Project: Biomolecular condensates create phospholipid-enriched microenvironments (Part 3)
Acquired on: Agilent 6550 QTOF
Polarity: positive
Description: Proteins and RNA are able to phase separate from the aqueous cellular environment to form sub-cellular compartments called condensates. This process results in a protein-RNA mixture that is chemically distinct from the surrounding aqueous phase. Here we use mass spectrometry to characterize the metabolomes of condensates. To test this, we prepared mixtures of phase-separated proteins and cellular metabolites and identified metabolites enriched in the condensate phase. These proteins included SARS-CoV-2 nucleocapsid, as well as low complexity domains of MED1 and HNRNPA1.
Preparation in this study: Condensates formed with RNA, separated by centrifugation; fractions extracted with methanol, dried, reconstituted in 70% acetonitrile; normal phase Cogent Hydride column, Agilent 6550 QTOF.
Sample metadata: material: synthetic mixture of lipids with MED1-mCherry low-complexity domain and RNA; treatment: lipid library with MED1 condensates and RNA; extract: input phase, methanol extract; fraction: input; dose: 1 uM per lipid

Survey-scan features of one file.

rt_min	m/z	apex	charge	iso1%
9.27	545.504	2.6e4	1	41
9.27	72.044	2.5e4	-	-
9.27	161.096	1.9e4	-	-
9.27	289.251	1.6e4	-	-
9.27	719.010	1.2e4	-	-
9.27	211.134	1.2e4	-	-
9.27	285.171	9.9e3	-	-
9.27	372.996	8.7e3	-	-
9.27	147.077	8.6e3	-	-
9.27	394.259	8.2e3	-	-
9.27	180.100	7.9e3	-	-
9.27	459.270	7.6e3	-	-
9.27	281.175	7.2e3	-	-
9.27	201.089	6.4e3	-	-
9.27	214.146	6.2e3	-	-
9.27	593.489	5.8e3	-	-
9.27	196.046	5.6e3	-	-
9.27	365.243	4.7e3	-	-
9.29	150.076	2.5e4	-	-
9.29	533.503	2.0e4	1	39
9.29	348.186	1.5e4	-	-
9.29	102.091	1.4e4	-	-
9.29	262.105	1.3e4	-	-
9.29	145.097	1.2e4	-	-
9.29	249.073	1.0e4	-	-
9.29	319.298	9.9e3	-	-
9.29	452.482	7.4e3	-	-
9.29	304.282	7.1e3	-	-
9.29	277.106	5.1e3	-	-
9.30	332.110	1.4e4	-	-
9.30	398.219	1.2e4	-	-
9.30	565.457	1.2e4	-	-
9.30	283.197	9.5e3	-	-
9.30	424.451	9.1e3	-	-
9.30	416.219	8.0e3	-	-
9.32	143.118	1.5e4	-	-
9.32	342.015	1.2e4	-	-
9.42	510.319	2.1e4	-	-
9.47	660.118	2.7e4	-	-
9.70	312.326	2.8e4	-	-
9.72	302.197	2.7e4	-	-
9.75	312.190	2.6e4	-	-
9.78	314.305	2.7e4	-	-
9.78	208.119	1.9e4	-	-
9.80	238.116	2.3e4	-	-
9.80	644.608	2.1e4	-	-
9.83	256.263	1.5e4	-	-
9.87	430.389	1.6e4	-	-
9.88	304.300	2.9e4	-	-
9.90	247.093	2.9e4	-	-
9.90	186.088	2.7e4	-	-
9.90	350.167	2.0e4	-	-
9.93	316.100	1.4e4	-	-
9.96	637.136	2.6e4	-	-
9.96	402.358	1.8e4	-	-
9.96	185.092	1.8e4	-	-
9.98	228.232	2.0e4	-	-
10.05	222.116	2.5e4	-	-
10.06	149.022	1.8e4	-	-
10.08	226.180	2.9e4	-	-
10.08	137.096	2.2e4	-	-
10.11	242.284	2.4e4	-	-
10.11	219.138	2.0e4	-	-
10.13	291.130	2.3e4	-	-
10.13	185.056	2.3e4	-	-
10.15	219.099	1.8e4	-	-
10.18	181.169	1.8e4	-	-
10.18	159.076	1.5e4	-	-
10.20	185.092	2.5e4	-	-
10.20	209.118	2.5e4	-	-
10.20	237.221	2.4e4	-	-
10.20	224.128	1.6e4	-	-
10.21	139.087	2.0e4	-	-
10.21	211.180	1.9e4	-	-
10.23	213.194	2.2e4	-	-
10.26	167.154	2.8e4	-	-
10.28	170.093	2.6e4	-	-
10.28	199.178	1.9e4	-	-
10.28	141.066	1.9e4	-	-
10.33	281.221	1.8e4	-	-
10.33	187.072	1.7e4	-	-
10.34	143.081	2.9e4	-	-
10.34	182.190	2.3e4	-	-
10.34	153.138	2.2e4	-	-
10.36	317.068	2.4e4	-	-
10.38	921.222	2.7e4	-	-
10.38	229.155	1.8e4	-	-
10.41	371.076	3.0e4	-	-
10.43	233.114	2.0e4	-	-
10.44	222.149	2.3e4	-	-
10.49	240.208	2.4e4	-	-
10.49	254.223	2.2e4	-	-
10.51	180.138	2.6e4	-	-
10.51	166.109	1.6e4	-	-
10.53	257.173	2.6e4	-	-
10.53	104.070	2.5e4	-	-
10.53	225.196	1.4e4	-	-
10.54	379.183	2.8e4	-	-
10.56	249.073	2.4e4	-	-
10.56	412.282	2.3e4	-	-
